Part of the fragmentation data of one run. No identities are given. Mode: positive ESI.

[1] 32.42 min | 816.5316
184.0492, 6
341.3724, 7
513.4297, 6
631.4756, 6
639.5144, 6
657.6378, 9
675.5466, 83
729.4121, 21
737.7390, 5
755.4425, 9
757.5126, 26
773.6002, 10
780.5643, 14
798.6201, 100

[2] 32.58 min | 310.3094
198.2149, 4
240.2357, 6
275.2285, 61
292.2318, 7
293.3228, 100

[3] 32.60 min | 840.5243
95.0854, 4
184.0730, 100
207.9977, 18
294.3147, 6
341.3040, 17
392.2919, 4
622.3457, 8
655.5664, 5
657.5063, 6
681.5075, 7
699.5140, 6
781.4251, 5

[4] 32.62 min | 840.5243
184.0463, 5
622.4079, 12
655.6682, 22
663.5094, 6
681.5637, 9
699.5210, 32
742.8153, 4
753.6710, 7
781.6732, 21
797.5854, 6
804.6162, 23
822.5543, 100
823.6377, 4

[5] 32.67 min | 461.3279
205.9954, 7
208.0166, 10
322.3050, 39
360.2417, 9
378.2615, 26
443.3382, 77
444.3136, 100
445.2877, 9
461.3226, 52

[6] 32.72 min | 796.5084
184.0277, 24
323.2663, 4
364.2812, 9
402.2004, 9
529.7758, 11
556.3398, 8
607.2777, 5
611.2410, 12
613.7041, 5
655.6536, 73
656.3453, 4
698.6117, 14
709.4164, 8
716.5425, 6
736.4835, 7
737.5756, 84
751.4642, 6
753.5070, 12
760.7278, 4
764.6166, 4
778.5941, 100

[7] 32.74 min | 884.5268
184.0730, 100
341.3041, 15
421.1984, 5
465.2341, 6
513.2328, 8
600.2326, 5
797.5054, 78

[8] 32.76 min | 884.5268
184.0540, 5
600.3438, 5
681.7642, 6
699.5936, 22
743.5085, 5
797.6018, 100
798.7455, 6
825.7062, 7
834.6051, 5
848.5817, 6
852.6802, 5
866.5590, 68

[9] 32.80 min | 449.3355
149.0804, 3
171.1187, 3
251.1821, 5
283.2767, 2
285.0663, 3
290.0966, 4
291.3012, 3
295.2700, 5
299.2666, 4
307.2060, 3
309.3015, 3
317.9297, 3
361.3364, 3
373.3726, 3
385.2648, 4
386.3347, 7
390.2047, 3
391.4063, 5
392.3471, 3
396.4111, 2
403.2398, 3
404.2154, 17
407.2768, 2
413.3255, 4
429.3681, 4
431.4080, 59
432.4614, 11
433.3754, 5
449.3408, 100

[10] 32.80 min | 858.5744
120.9660, 12
184.0730, 100
207.9976, 62
651.5332, 9
673.5151, 18
771.4866, 6

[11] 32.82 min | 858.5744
183.9845, 7
207.9262, 14
524.4593, 9
651.6856, 22
673.5532, 100
691.8629, 4
718.5610, 11
760.6355, 8
771.5034, 54
815.5413, 6
822.6388, 16
840.6366, 78

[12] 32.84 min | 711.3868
176.1175, 11
215.0612, 16
329.3639, 20
360.3152, 10
363.3889, 10
405.1789, 25
427.3831, 19
441.1577, 10
460.1075, 12
465.4945, 16
499.7022, 11
509.3712, 10
569.2870, 10
581.5800, 20
587.5173, 16
591.5097, 15
593.6794, 9
594.6605, 12
600.7212, 13
601.3445, 10
605.4210, 19
612.4949, 12
613.5615, 72
622.5006, 11
626.0173, 14
629.4958, 26
644.6752, 14
651.4438, 17
652.4315, 35
653.5182, 100
655.0851, 10
675.7249, 9
680.8866, 10
688.9600, 11
692.9066, 35
693.6947, 35

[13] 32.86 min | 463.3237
208.0222, 6
210.1128, 9
322.3073, 33
323.3710, 10
362.2311, 10
379.2701, 6
380.2609, 25
444.3537, 16
445.3472, 100
446.3293, 99
447.3590, 5

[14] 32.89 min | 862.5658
207.8771, 12
498.2920, 4
509.1058, 6
578.4624, 5
592.3461, 21
593.2942, 32
640.4869, 6
649.4340, 7
655.6139, 14
677.6218, 23
721.6066, 24
727.3544, 5
739.5715, 11
761.6356, 4
764.6140, 10
775.6141, 100
776.6090, 5
777.4961, 17
799.5873, 6
803.6499, 20
819.5658, 57
826.6083, 10
844.5811, 48

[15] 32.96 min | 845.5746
163.1115, 10
184.0731, 9
219.1736, 100
252.0605, 8
308.1233, 59
336.1914, 22
364.1861, 21
391.2324, 7
409.2396, 5
470.2221, 4
576.2731, 7

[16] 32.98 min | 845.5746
219.0602, 30
252.0089, 17
308.0579, 51
336.2075, 9
364.1098, 100
470.2319, 23
482.1613, 4
526.3266, 7
576.2914, 38
582.4409, 16
609.4544, 8
627.5875, 9
704.4813, 5
733.6396, 6
786.6694, 5
789.6204, 18
802.5708, 6
827.5458, 25
828.4897, 5
845.5846, 27

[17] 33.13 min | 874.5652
227.1978, 5
283.2178, 5
406.1863, 6
524.5574, 11
566.2518, 7
576.3133, 5
592.3656, 7
635.1055, 4
648.3605, 7
657.2938, 4
660.3553, 7
678.5492, 12
680.5852, 7
688.5649, 13
689.7307, 100
690.9701, 5
707.8715, 10
716.4286, 5
746.5894, 8
770.2704, 4
787.5625, 30
788.7153, 6
806.7446, 6
814.5081, 12
816.4629, 10
831.4882, 9
838.6412, 12
842.5305, 14
856.5308, 74
865.4712, 5
874.5615, 36

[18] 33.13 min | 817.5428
163.1118, 13
184.0728, 77
219.1738, 100
220.1772, 39
677.4728, 11
695.4767, 7
775.4324, 6

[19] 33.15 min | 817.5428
219.0296, 11
219.9333, 13
308.1787, 12
363.9647, 5
365.2061, 10
399.1964, 5
465.2834, 4
470.1920, 11
471.4228, 7
576.2963, 14
577.2968, 26
632.2739, 19
633.6691, 33
636.4537, 4
677.5084, 22
682.4761, 4
695.5366, 22
720.6937, 14
731.3972, 5
733.1669, 5
757.0608, 4
763.2960, 5
765.1588, 7
775.3696, 62
782.6692, 10
786.4210, 6
800.6027, 100
801.5824, 9

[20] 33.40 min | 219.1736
131.1509, 8
149.1153, 19
163.0841, 100
177.1757, 4
201.1773, 33

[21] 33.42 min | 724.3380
184.1144, 4
335.2975, 7
359.2162, 4
361.2702, 9
364.3614, 10
424.8633, 5
484.4450, 5
511.6942, 6
514.1106, 7
521.5087, 6
535.4613, 6
539.3680, 10
580.6393, 10
582.5351, 7
583.5367, 54
603.5162, 6
604.6527, 6
617.4426, 5
621.2696, 10
625.5461, 100
626.6396, 84
637.2874, 7
639.1529, 7
643.5366, 4
650.5599, 6
661.6901, 8
665.6809, 20
666.3301, 5
675.9183, 4
679.7520, 21
688.4557, 8
692.6643, 4
706.5134, 67
707.5736, 9

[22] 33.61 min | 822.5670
184.0492, 11
637.5632, 6
663.5660, 6
681.5619, 27
699.5930, 6
761.5770, 5
763.5861, 7
779.5844, 11
786.6431, 5
804.5852, 100

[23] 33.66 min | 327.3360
98.9841, 100
123.1147, 4
128.9539, 7
152.0623, 8
153.0694, 17
164.9202, 16
174.9912, 9
184.8899, 5
215.0690, 8
229.0990, 9
233.0356, 30
251.0471, 14
260.2312, 4

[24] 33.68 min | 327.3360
174.9312, 6
215.0989, 4
239.1950, 7
244.9607, 5
250.9508, 100
253.1007, 5
254.0046, 4
267.1049, 7
268.0134, 4
281.2721, 17
285.1710, 4
299.3618, 5
310.3728, 10

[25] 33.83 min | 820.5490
184.0229, 100
635.6469, 4
637.5548, 6
679.5881, 22
733.4247, 5
761.6066, 21
777.6311, 9
802.6697, 24

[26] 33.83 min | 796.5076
184.0730, 100
266.2827, 15
315.1944, 9
364.2580, 17
613.4777, 33
655.4954, 12
796.4962, 6

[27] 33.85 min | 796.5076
184.0353, 17
364.2572, 10
390.0570, 4
400.2918, 4
405.1966, 6
415.3474, 9
423.0794, 4
433.3874, 10
463.2664, 6
556.2660, 7
574.5104, 6
591.5155, 5
613.4854, 13
616.5575, 6
655.4559, 66
673.7921, 5
698.6531, 15
737.5072, 100
744.0488, 5
753.5701, 23
760.4146, 15
769.8708, 6
778.6323, 94
779.4946, 6

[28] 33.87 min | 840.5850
120.9656, 14
121.1008, 5
167.9791, 5
184.0729, 100
207.9976, 67
341.3032, 19
392.3217, 4
482.2639, 6
548.0897, 4
552.5017, 4
580.1784, 4
633.5783, 11
655.5641, 13
681.5098, 6
699.5134, 20

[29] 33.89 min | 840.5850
184.0572, 5
207.9145, 7
227.2440, 4
522.4542, 7
633.6989, 6
655.6317, 66
681.5509, 4
699.5897, 44
700.3794, 6
742.6277, 10
753.6246, 12
779.4320, 4
781.8334, 6
782.9783, 5
797.6276, 18
804.5980, 14
822.6097, 100
823.5913, 7
831.5936, 4

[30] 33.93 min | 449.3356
113.0840, 5
179.1191, 7
235.2165, 5
241.9573, 11
242.9239, 5
262.2503, 5
285.2510, 5
313.1124, 10
321.3008, 8
343.0474, 10
355.3264, 10
360.4437, 5
364.0045, 9
367.0578, 6
377.3504, 17
389.3018, 11
391.1758, 5
391.9517, 5
393.2578, 8
395.3639, 17
403.2438, 7
431.3642, 100
432.3858, 30
433.1270, 6
440.8009, 5

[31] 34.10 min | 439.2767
219.1740, 16
221.1102, 100
439.2767, 14

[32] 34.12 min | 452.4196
128.9536, 15
174.1486, 100
196.1306, 19
227.2681, 6
349.0062, 6
352.0537, 6

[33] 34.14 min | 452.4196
171.0093, 6
293.0986, 9
317.1718, 10
332.1614, 5
366.9563, 9
370.0273, 5
375.4415, 4
378.2791, 6
384.9486, 5
392.1812, 5
392.8224, 4
393.8156, 6
406.2098, 8
407.2671, 100
408.2258, 8
409.4077, 5
417.2397, 21
424.4327, 11
434.3378, 21
435.3712, 52
436.3132, 6

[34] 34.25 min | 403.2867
170.1066, 12
198.2167, 5
206.0270, 28
264.2692, 5
320.2381, 59
384.4237, 4
385.2811, 8
386.2690, 100

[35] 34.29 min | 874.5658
199.2205, 8
227.2632, 13
524.7080, 5
530.3051, 5
552.4130, 7
607.3525, 4
671.6525, 5
688.0479, 6
689.6487, 91
725.5417, 4
733.7300, 6
751.5396, 8
758.8416, 7
786.4872, 8
787.6451, 37
789.1545, 5
813.5691, 6
816.5067, 7
824.5172, 8
831.5731, 14
840.4821, 6
856.5299, 100
859.1638, 7

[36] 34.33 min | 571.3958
197.2122, 3
283.2303, 1
339.9651, 2
371.3163, 2
386.3858, 2
434.8618, 1
439.2378, 1
453.4550, 2
466.4444, 1
486.7830, 2
498.0998, 1
507.8671, 3
508.5317, 3
511.4127, 2
512.3114, 1
513.4662, 4
514.2950, 1
525.4382, 2
526.4031, 3
527.1234, 4
529.4559, 1
542.3181, 2
553.4285, 8
554.4105, 25
560.6817, 2
562.7692, 1
563.4218, 1
571.3961, 100

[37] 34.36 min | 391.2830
71.0761, 8
113.0487, 28
148.9586, 88
166.9572, 16
261.0070, 27
279.0682, 100

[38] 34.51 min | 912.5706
124.9370, 10
142.9478, 5
176.9921, 12
198.9732, 5
373.2104, 6
374.2156, 4
385.2729, 16
509.2032, 96
510.2063, 100
527.2131, 49
528.2168, 51
562.2594, 4
583.2390, 6
584.2449, 7

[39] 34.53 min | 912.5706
385.2521, 37
509.2435, 100
510.2516, 56
511.2943, 7
894.6169, 4

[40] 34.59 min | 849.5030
293.1891, 9
342.3743, 6
369.6605, 4
385.2032, 100
386.4689, 6
465.3495, 30
485.5278, 7
521.4102, 4
603.6875, 6
621.7220, 12
664.6104, 24
695.5741, 13
708.6780, 8
721.6338, 6
730.5131, 4
751.7747, 13
755.7245, 4
757.7310, 17
762.5352, 9
775.5580, 6
779.4944, 5
786.5044, 11
790.7336, 6
793.5269, 8
806.6737, 10
813.6570, 6
831.5825, 62

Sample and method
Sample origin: Mus musculus
Mass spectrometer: LTQ Orbitrap Velos
Method: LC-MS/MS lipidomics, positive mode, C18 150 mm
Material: brain cortex
Treatment: wild-type West Nile virus
Extract: MPLEx chloroform/methanol, lipid phase
Time: 2 days
Strain: C57BL/6J
Data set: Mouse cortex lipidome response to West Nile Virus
